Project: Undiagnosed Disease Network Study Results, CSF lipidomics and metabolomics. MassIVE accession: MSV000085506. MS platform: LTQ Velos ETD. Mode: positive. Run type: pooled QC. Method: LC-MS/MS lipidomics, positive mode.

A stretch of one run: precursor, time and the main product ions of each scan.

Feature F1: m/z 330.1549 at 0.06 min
145.1419;20
186.1220;100
207.1959;9
211.0749;14
237.2570;8
245.0533;7
255.1459;7
256.2864;11
258.1526;11
270.1524;13
271.0586;17
272.1526;11
284.3178;9
288.9591;8
294.0695;9
311.3621;11
312.1411;20
313.1051;18

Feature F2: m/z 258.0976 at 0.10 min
106.0238;4
160.1301;16
168.0368;7
172.8595;28
181.8508;6
186.1707;7
198.1539;40
199.1062;4
199.9736;5
202.2375;6
205.1579;8
215.1096;16
216.9363;47
222.1875;10
226.1657;7
232.8533;4
240.1064;100
241.1784;48

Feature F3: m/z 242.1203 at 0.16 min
81.0301;25
86.1065;12
88.0092;4
121.0949;6
156.9225;5
167.1617;7
180.1884;10
182.0877;52
184.1915;6
184.8414;10
196.1877;24
200.0616;12
200.8015;35
206.0276;8
206.8762;11
219.1315;9
224.1145;100
225.1521;67

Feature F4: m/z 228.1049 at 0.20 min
107.0837;9
107.8573;4
108.8529;10
114.9755;13
123.0360;25
128.9590;9
140.0516;6
151.1766;6
160.1104;11
164.8524;9
168.1006;13
169.1187;20
175.1730;21
183.0215;7
186.9939;24
193.1259;89
210.1452;72
211.1435;100

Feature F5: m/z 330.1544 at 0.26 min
124.0912;10
169.1405;6
170.9172;8
186.0689;100
207.2198;8
238.2779;11
244.8709;11
253.0309;6
255.1171;10
256.2490;12
258.2309;19
270.1392;24
271.2025;16
272.1969;18
288.1543;9
289.0403;7
311.3801;22
313.2220;24

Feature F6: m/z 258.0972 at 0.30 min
93.0812;10
132.9721;7
158.1260;8
168.1205;9
171.2152;8
185.1645;10
187.1659;20
197.0524;20
198.2247;50
199.1107;49
199.9461;29
215.0649;10
217.0698;28
218.7668;9
225.7468;13
230.1458;8
240.1062;80
241.1755;100

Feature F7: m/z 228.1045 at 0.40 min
83.1134;5
121.0995;11
147.0102;7
165.1278;19
169.1506;4
175.1983;18
182.1135;11
182.8590;6
187.8541;5
210.2271;50
211.2201;100

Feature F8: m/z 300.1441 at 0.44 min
128.8676;9
141.0137;9
170.1319;5
188.0195;6
199.0924;12
210.0886;12
214.8499;5
240.1147;19
242.0325;17
243.1130;19
244.2820;6
257.1143;6
258.0913;11
259.0027;5
264.8425;8
270.0120;6
282.2843;75
283.1533;100

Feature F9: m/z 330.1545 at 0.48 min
137.9771;1
145.1130;3
186.1342;13
187.1521;2
211.0307;2
228.9669;1
245.0236;4
252.9568;1
253.9746;2
256.2366;2
258.1548;3
270.2335;3
271.1302;2
272.0414;2
294.0830;2
311.3305;3
313.2108;7
330.1551;100

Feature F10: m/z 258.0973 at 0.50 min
106.1027;28
131.0400;49
143.0139;25
153.1836;27
168.1350;25
185.9659;36
191.1264;15
198.0174;39
199.1963;19
201.1844;20
209.9498;12
212.2536;40
216.0111;22
217.0950;26
219.9958;25
223.2091;15
235.0771;37
239.9356;100

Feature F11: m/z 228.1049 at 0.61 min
121.1053;6
123.1388;4
124.9360;4
142.0538;5
154.9646;11
165.0231;16
168.1207;7
175.2104;22
182.1444;13
186.9522;5
208.8329;14
210.0562;50
211.2285;100
213.0474;10
225.8106;6

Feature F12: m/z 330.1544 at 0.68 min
145.1820;56
183.2112;7
186.0612;100
207.1254;29
213.2378;13
238.2408;10
244.9984;21
253.2164;9
258.1588;30
270.1130;14
271.0275;18
272.1731;17
275.1241;9
288.0930;10
293.8994;26
304.9323;8
311.6768;41
313.3138;22

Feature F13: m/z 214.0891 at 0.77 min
58.0265;14
82.0971;12
100.1038;12
139.1706;11
141.1680;10
154.1152;7
155.1914;19
156.0551;21
157.8737;14
161.8490;9
168.1965;27
170.0736;26
172.1709;10
173.0269;8
186.1262;38
196.2234;72
197.1977;100
205.0046;19

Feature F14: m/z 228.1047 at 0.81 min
113.0387;6
136.1743;20
143.8575;4
156.0703;19
165.1665;4
168.1576;19
170.0717;8
171.0927;5
175.1946;26
192.1357;5
193.1070;84
210.2279;100
211.1544;87

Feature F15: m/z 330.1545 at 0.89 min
128.8429;9
137.9623;10
145.1103;20
185.9999;100
207.0470;17
213.0743;9
256.0602;10
258.0804;22
267.0270;19
270.1028;28
270.9798;34
272.2954;23
273.0637;8
284.9744;9
293.8106;7
311.1853;26
312.1782;74
313.1826;17

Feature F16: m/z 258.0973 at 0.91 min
109.0941;22
121.1281;13
152.0072;6
158.1473;13
159.1412;18
159.8594;8
165.0031;17
186.2182;7
190.2279;12
195.1418;12
198.0906;24
199.1876;26
215.2171;9
216.1230;37
216.9718;15
220.1042;14
223.1603;6
241.1728;100

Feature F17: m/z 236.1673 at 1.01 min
104.0524;100
159.0903;11
171.1499;15
218.2004;16

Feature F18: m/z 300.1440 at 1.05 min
92.0656;6
128.8370;9
157.0604;7
168.1251;27
170.0883;8
214.9379;27
241.0697;44
242.0544;38
244.1119;5
247.9965;5
254.1224;17
256.9362;5
259.9803;11
264.2086;24
272.8808;6
282.1664;91
283.1767;100
291.0796;17

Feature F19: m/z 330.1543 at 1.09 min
185.9800;22
207.1701;3
211.0228;2
220.2089;2
244.9878;2
258.1301;4
261.1826;1
269.2091;2
269.9328;1
270.9702;2
272.1002;3
284.1947;2
286.1447;1
293.9432;2
311.2778;3
312.2775;11
313.1245;8
330.1538;100

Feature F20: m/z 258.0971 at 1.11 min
124.1328;13
140.1818;24
170.9760;15
181.9583;16
183.0216;13
186.1126;32
195.1877;21
197.8401;12
199.1871;40
199.9762;27
213.1962;29
215.9689;33
216.8549;31
223.0568;33
226.1585;23
227.1775;18
240.2687;100
241.2115;98

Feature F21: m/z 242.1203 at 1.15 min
81.0160;15
137.1798;9
154.2037;32
155.0248;18
157.0611;47
172.1602;20
182.1533;83
183.1856;12
184.1978;25
197.1559;14
197.9594;11
198.9247;25
200.0819;32
212.1536;13
215.2310;26
223.2649;14
224.1638;89
225.1461;100

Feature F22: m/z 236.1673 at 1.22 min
104.0439;100
159.1064;7
171.0353;11
218.0688;15

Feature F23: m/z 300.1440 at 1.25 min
123.9397;1
168.0650;3
180.1144;1
214.9936;6
228.1997;2
240.0461;2
242.0816;2
243.0890;2
253.0048;1
254.1634;2
255.8371;2
259.0226;1
262.9528;1
263.9889;5
265.1145;1
282.2413;10
283.2552;16
300.1482;100

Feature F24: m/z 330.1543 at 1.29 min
145.1687;35
186.1021;100
207.1818;25
211.0851;8
215.1126;9
245.1168;40
252.0974;11
253.0753;16
258.0505;18
260.3123;8
268.8611;13
270.2109;32
271.0849;30
272.0960;26
289.0386;20
294.0333;18
312.2537;38
313.2379;51

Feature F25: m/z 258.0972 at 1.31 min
95.0902;5
154.1541;7
156.0631;24
162.1826;6
168.1946;7
173.1022;11
186.1628;37
187.1920;9
198.0812;23
199.2507;25
214.9842;15
216.0620;4
216.9956;42
222.1487;23
230.2589;19
240.1816;61
241.1863;100

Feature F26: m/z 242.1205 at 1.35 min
80.9644;29
127.0368;18
170.1973;9
175.0988;5
180.2048;6
182.1252;26
183.1448;12
196.1797;12
198.0080;17
199.1400;24
200.1167;21
201.0954;11
214.0186;22
224.1618;100
225.1917;49

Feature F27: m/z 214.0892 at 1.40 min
80.9186;8
89.0451;18
113.0322;6
116.1442;7
143.1554;14
154.1011;10
158.0392;58
168.1351;5
172.9496;15
177.1604;5
180.1494;12
186.1935;15
196.0859;100
197.1157;53

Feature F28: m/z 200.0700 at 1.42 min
140.1082;18
142.1349;5
158.1621;7
159.1215;11
164.1481;17
182.0671;100
182.9075;9

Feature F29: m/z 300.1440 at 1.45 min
128.0964;6
128.9906;7
155.1221;11
167.0346;10
195.1418;5
200.2015;10
210.0802;8
214.8975;35
226.2578;17
240.0995;12
240.9744;21
242.2085;27
246.1233;12
258.0522;8
258.9644;6
265.0878;17
282.2284;77
283.2067;100

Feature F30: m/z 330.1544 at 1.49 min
145.0753;41
186.1432;100
207.2030;55
211.0085;17
227.1655;13
238.2576;40
244.9637;12
256.2661;24
258.0620;29
267.0276;12
270.0609;58
271.0246;43
272.0703;43
293.8803;20
295.2238;23
311.3175;40
312.1816;85
313.0654;93

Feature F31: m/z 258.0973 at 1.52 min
119.0257;10
121.1237;15
122.1373;9
168.0087;16
169.1253;10
169.9464;11
182.0183;15
190.1542;11
194.0939;11
199.0613;29
201.2312;15
216.1332;13
216.9057;16
220.0359;12
223.0855;13
240.0028;100
241.1008;70
252.7861;9

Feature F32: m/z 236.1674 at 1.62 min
104.0509;100
159.1515;8
171.0954;17
218.2278;14

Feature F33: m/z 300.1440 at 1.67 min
106.0347;13
123.9764;6
165.1670;5
180.1715;4
202.0458;4
214.0030;5
215.0303;9
225.2739;8
226.1475;7
232.1611;16
240.2988;17
240.9623;13
241.8755;13
254.9982;30
258.2349;9
262.8747;8
282.2002;100
283.1539;82

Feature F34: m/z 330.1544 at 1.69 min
145.1297;71
186.2291;100
207.1384;36
237.2941;25
238.1237;31
244.9402;56
247.8168;29
258.1850;26
270.2838;52
271.0673;37
272.0837;24
273.1188;19
286.1761;19
288.3514;23
293.9060;51
311.2586;30
312.2449;53
313.2368;64

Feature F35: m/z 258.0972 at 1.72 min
72.0832;24
97.0651;27
137.0670;12
138.0125;8
149.1717;42
151.1154;16
159.0841;10
177.2063;9
186.0422;33
198.0966;31
199.1266;16
200.1340;25
212.0758;16
215.2482;20
217.1107;43
234.9211;15
240.1647;100
241.0860;73

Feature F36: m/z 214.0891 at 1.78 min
97.1186;10
99.1140;6
130.9290;7
141.1584;6
142.1657;21
155.0936;9
158.1969;17
167.0415;5
168.1316;5
169.1094;9
172.9994;19
178.1636;7
179.1589;20
185.9334;14
195.0903;13
196.1261;100
211.0805;14

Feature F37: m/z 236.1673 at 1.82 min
104.0930;100
159.1878;8
171.1969;13
218.2047;15

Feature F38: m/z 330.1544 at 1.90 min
141.8481;15
145.1423;42
186.1481;100
207.0869;27
238.2890;17
245.0284;70
255.0684;15
258.0498;19
270.0381;41
271.0093;34
272.2476;34
289.1043;18
294.1651;12
295.1416;39
301.1015;13
311.0388;31
312.2404;87
313.1619;61

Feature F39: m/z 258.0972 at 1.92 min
74.0899;11
83.0133;24
109.1419;9
170.1175;12
183.1734;27
184.1917;10
186.2171;11
190.0365;15
198.0524;47
201.2521;15
202.1487;12
212.0800;16
216.1015;24
216.9801;39
219.9214;13
221.8981;8
240.0338;100
241.1384;67

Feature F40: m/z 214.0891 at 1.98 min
73.9845;20
88.0321;42
99.1215;35
124.0148;22
126.1059;30
155.1995;23
157.1714;74
157.9904;25
166.1567;6
168.1720;84
171.0333;11
197.2003;100

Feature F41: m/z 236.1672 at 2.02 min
104.0876;100
159.1049;6
171.1145;12
218.0947;19

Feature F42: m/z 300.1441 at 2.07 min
158.0656;10
168.1969;25
214.9082;28
219.1012;7
226.2510;5
237.0537;7
239.7603;11
240.9677;24
242.1327;6
243.0080;11
256.9359;8
258.1600;36
259.1282;15
272.2956;11
281.3329;12
282.2415;83
283.2253;100

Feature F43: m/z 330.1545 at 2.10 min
73.1005;11
141.1558;9
145.1615;34
186.0648;100
187.2146;19
207.2374;11
211.0911;8
256.2886;22
258.1320;14
268.1330;9
270.1116;27
270.7861;28
272.0194;33
274.2121;9
288.8356;10
294.0916;11
295.1959;14
313.3199;39

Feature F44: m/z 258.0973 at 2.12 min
58.9509;8
68.9657;12
132.0440;20
141.1553;7
141.9375;10
158.9305;16
167.1455;22
178.0560;30
183.2164;17
184.0879;9
192.1575;25
197.1001;18
198.1704;51
199.1535;65
215.0249;23
217.1171;16
240.1339;91
241.2394;100

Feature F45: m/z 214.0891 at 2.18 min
106.0647;1
112.9996;13
114.0028;1
155.1177;1
165.0309;1
168.0767;2
196.0792;1
196.1336;1
214.0891;100

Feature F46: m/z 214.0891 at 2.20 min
112.9698;11
168.1480;4
171.1201;100
196.1099;12
197.1286;7

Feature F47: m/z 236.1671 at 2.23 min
87.0153;8
104.0580;100
130.9846;5
159.0350;6
171.0779;12
204.1330;4
208.0795;5
218.1207;26
219.0765;26

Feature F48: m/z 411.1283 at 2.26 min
127.0152;27
197.0568;13
227.0677;100
353.0760;12

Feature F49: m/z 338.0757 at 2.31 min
114.0323;5
193.1308;4
197.8194;4
212.0681;8
213.1271;7
227.0274;8
240.1003;5
278.2732;6
295.7232;5
302.1245;5
303.3004;10
306.0354;10
307.0213;18
319.3047;11
320.1509;40
321.1130;100

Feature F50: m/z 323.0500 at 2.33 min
127.0153;7
165.0310;7
166.0345;11
195.0417;42
196.0449;100
197.0459;9
323.0540;9

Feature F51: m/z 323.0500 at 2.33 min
195.0747;44
196.0441;100
197.0121;16

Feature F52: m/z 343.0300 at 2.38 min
114.0473;3
268.1999;5
275.0352;1
282.1451;2
283.1189;4
285.2254;1
297.2056;3
299.2683;3
300.1984;3
307.2838;2
308.2997;2
309.9899;3
311.1066;6
313.0440;2
324.2823;9
325.2136;24
326.2431;5
343.0263;100

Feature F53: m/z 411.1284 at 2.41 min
101.8791;5
127.0152;32
163.8539;5
179.0479;8
197.0587;12
208.2194;5
227.0675;100
263.9060;7
353.0758;14

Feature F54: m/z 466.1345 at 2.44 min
102.0378;5
114.0659;100
127.0151;12
146.0923;40
190.9850;6
194.1602;5
197.0567;8
205.0567;6
225.9818;5
227.0678;48
310.0822;5
322.0430;6
337.0222;8
374.7995;6
393.0865;49
393.7844;5
431.3066;5
433.2176;11

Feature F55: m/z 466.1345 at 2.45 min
114.0673;4
146.0159;15
353.0233;100
353.7672;5
449.2139;69
457.3800;13

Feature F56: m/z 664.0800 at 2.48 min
186.9958;7
254.0923;23
268.9955;9
291.1812;4
343.0311;83
344.0345;100
418.0978;6
554.3173;4
599.9099;4

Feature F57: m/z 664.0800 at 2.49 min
343.0260;100
343.9879;96
500.0809;10
582.0680;19

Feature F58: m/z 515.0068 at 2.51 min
104.9920;32
186.9952;100
268.9983;50

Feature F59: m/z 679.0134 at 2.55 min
104.9918;10
186.9951;47
268.9981;100

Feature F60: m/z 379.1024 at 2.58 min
297.1071;29
319.2603;6
321.0298;100
361.2448;5
370.7817;6
